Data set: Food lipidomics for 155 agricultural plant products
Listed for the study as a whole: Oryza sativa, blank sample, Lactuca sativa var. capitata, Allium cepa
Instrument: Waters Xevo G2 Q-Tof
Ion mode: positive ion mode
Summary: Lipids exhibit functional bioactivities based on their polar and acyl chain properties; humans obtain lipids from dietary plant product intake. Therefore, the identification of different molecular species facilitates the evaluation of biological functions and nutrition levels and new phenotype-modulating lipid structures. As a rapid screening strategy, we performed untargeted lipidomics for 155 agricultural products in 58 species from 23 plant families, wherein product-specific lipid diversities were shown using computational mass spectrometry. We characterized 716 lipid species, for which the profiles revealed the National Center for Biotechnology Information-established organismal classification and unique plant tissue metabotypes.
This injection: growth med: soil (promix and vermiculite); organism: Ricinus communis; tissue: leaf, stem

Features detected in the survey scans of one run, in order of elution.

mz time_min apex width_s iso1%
873.6018 7.47 1.8e4 10 58
826.7678 7.47 7.2e3 9 55
191.1798 7.47 6.1e3 7 -
789.6858 7.47 5.3e3 9 66
149.1327 7.47 5.0e3 7 -
825.7560 7.47 4.8e3 9 -
189.1641 7.47 4.7e3 7 -
203.1797 7.47 4.5e3 7 -
785.5725 7.47 4.4e3 13 -
163.1485 7.47 4.2e3 7 -
177.1638 7.47 3.9e3 10 -
812.7638 7.47 3.2e3 9 -
231.2123 7.47 3.1e3 7 -
327.3054 7.47 3.0e3 9 27
341.3196 7.47 2.9e3 11 -
205.1960 7.47 2.9e3 7 -
877.6047 7.47 2.7e3 10 -
798.7489 7.47 2.7e3 9 -
545.5031 7.47 2.5e3 12 -
273.2579 7.47 2.2e3 9 -
135.1174 7.47 2.0e3 6 -
854.7202 7.50 1.1e4 9 61
409.3807 7.50 3.3e3 7 -
842.7201 7.55 5.4e3 7 -
880.7362 7.55 4.4e3 6 82
919.7561 7.55 3.7e3 5 -
630.5789 7.59 2.0e3 5 -
536.4351 7.60 7.8e4 21 -
763.6706 7.60 4.0e3 7 -
537.4412 7.62 7.0e4 9 37
535.4272 7.62 1.2e4 9 -
581.4339 7.62 8.3e3 8 43
553.4390 7.62 4.7e3 8 39
782.7133 7.64 4.1e4 8 60
764.6347 7.64 2.5e3 11 -
868.7347 7.67 2.4e5 7 61
722.7144 7.67 4.2e4 7 60
910.7702 7.67 1.4e4 7 44
909.7630 7.67 1.4e4 7 -
687.6765 7.67 6.4e3 7 -
823.7417 7.67 5.4e3 8 -
704.7021 7.67 4.0e3 7 -
873.6911 7.67 3.7e3 6 -
872.5787 7.67 2.3e3 40 -
813.5835 7.67 2.2e3 9 -
894.7500 7.70 2.1e5 9 63
935.7753 7.74 1.3e4 7 -
937.7921 7.74 6.1e3 6 48
856.7359 7.76 6.8e3 7 -
923.7666 7.76 3.2e3 14 -
880.7129 7.79 9.8e4 8 65
863.6857 7.79 1.2e4 8 65
197.0808 7.79 6.8e3 6 -
1026.8864 7.79 3.5e3 12 -
857.7258 7.79 2.3e3 13 -
921.7488 7.83 1.0e4 12 -
766.6445 7.86 1.1e6 9 57
749.6197 7.86 3.4e4 9 58
857.5168 7.86 2.6e4 9 46
855.5159 7.86 2.4e4 9 56
771.6013 7.86 1.2e4 9 -
844.7325 7.86 5.3e3 9 -
794.6763 7.86 4.6e3 6 -
807.6709 7.86 4.2e3 9 -
780.6574 7.86 2.9e3 6 72
1036.8632 7.90 3.3e3 11 71
884.7583 7.93 2.8e3 14 71
1037.8561 7.93 2.4e3 15 -
870.7481 7.96 2.1e5 7 62
911.7751 7.96 1.6e4 7 -
912.7865 7.96 1.5e4 7 44
875.7028 7.96 5.4e3 7 -
986.8292 7.96 3.3e3 7 -
896.7647 7.99 1.2e5 9 62
901.7245 7.99 3.7e3 7 67
832.7339 7.99 3.3e3 9 57
873.7371 7.99 2.0e3 21 -
938.8014 8.01 1.2e4 7 40
937.7909 8.01 7.7e3 8 -
924.7949 8.01 3.2e3 13 58
966.8156 8.01 2.0e3 7 31
858.7502 8.06 5.6e3 7 56
893.8165 8.06 2.6e3 7 -
852.7906 8.07 1.9e5 6 65
943.6636 8.07 1.2e4 7 69
941.6637 8.07 9.7e3 7 77
817.7540 8.07 6.7e3 6 62
894.8328 8.07 5.7e3 7 -
820.7366 8.07 3.7e3 6 43
835.7829 8.07 3.2e3 6 -
922.7823 8.10 8.3e3 5 56
682.6465 8.14 6.3e3 6 54
884.7692 8.14 5.2e3 7 58
846.7504 8.20 6.1e4 5 59
887.7775 8.20 6.5e3 8 -
888.7866 8.20 6.3e3 6 43
851.7055 8.20 2.2e3 6 -
872.7655 8.23 1.0e5 6 62
914.8053 8.23 9.8e3 7 46
873.7685 8.24 6.2e4 8 36
